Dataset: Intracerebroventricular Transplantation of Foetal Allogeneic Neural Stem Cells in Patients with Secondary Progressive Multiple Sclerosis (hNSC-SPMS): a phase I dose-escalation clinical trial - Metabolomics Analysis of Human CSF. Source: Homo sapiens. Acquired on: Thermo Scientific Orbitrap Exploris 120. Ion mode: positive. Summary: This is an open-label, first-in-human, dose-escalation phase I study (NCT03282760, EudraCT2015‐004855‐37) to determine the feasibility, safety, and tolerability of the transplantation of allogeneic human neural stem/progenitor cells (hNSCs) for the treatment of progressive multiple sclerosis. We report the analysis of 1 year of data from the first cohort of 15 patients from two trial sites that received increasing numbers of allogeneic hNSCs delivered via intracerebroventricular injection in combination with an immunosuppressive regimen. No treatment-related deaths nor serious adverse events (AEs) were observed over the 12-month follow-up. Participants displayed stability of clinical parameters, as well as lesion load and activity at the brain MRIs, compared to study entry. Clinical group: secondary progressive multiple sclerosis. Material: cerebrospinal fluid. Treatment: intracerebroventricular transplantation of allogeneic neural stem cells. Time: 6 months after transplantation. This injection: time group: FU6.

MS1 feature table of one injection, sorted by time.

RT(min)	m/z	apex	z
3.35	174.1277	1.3e5	-
3.35	158.0965	8.8e4	-
3.35	855.2074	8.1e4	-
3.35	100.0759	6.6e4	-
3.35	711.1660	5.4e4	-
3.35	127.0867	5.4e4	-
3.36	80.0495	6.5e5	-
3.36	121.9663	1.7e5	-
3.36	693.1180	1.6e5	1
3.36	719.2056	1.2e5	-
3.36	720.2074	9.5e4	1
3.36	808.2221	8.7e4	-
3.36	559.8914	7.7e4	-
3.36	100.1123	6.7e4	-
3.36	88.0758	5.9e4	-
3.36	780.1910	7.7e5	1
3.36	561.1282	4.9e5	1
3.36	411.0938	1.1e5	-
3.36	853.1336	8.7e4	-
3.36	562.3690	7.8e4	-
3.36	747.1517	6.5e4	1
3.36	217.1046	6.1e4	-
3.36	746.1545	5.8e4	-
3.37	745.1542	6.8e4	-
3.37	83.0605	6.0e5	-
3.37	99.0555	4.9e5	-
3.37	113.0711	4.4e5	-
3.37	124.0870	4.4e5	-
3.37	101.0711	9.4e4	-
3.37	798.3809	9.4e4	-
3.37	471.3658	9.2e4	1
3.37	871.3986	8.3e4	1
3.37	125.0710	5.3e4	-
3.38	140.0683	1.8e5	-
3.38	248.1476	7.4e4	-
3.38	381.2976	8.2e5	1
3.38	739.6066	1.8e5	1
3.38	449.2851	7.6e4	-
3.39	341.3051	4.6e5	1
3.39	427.3395	9.1e4	1
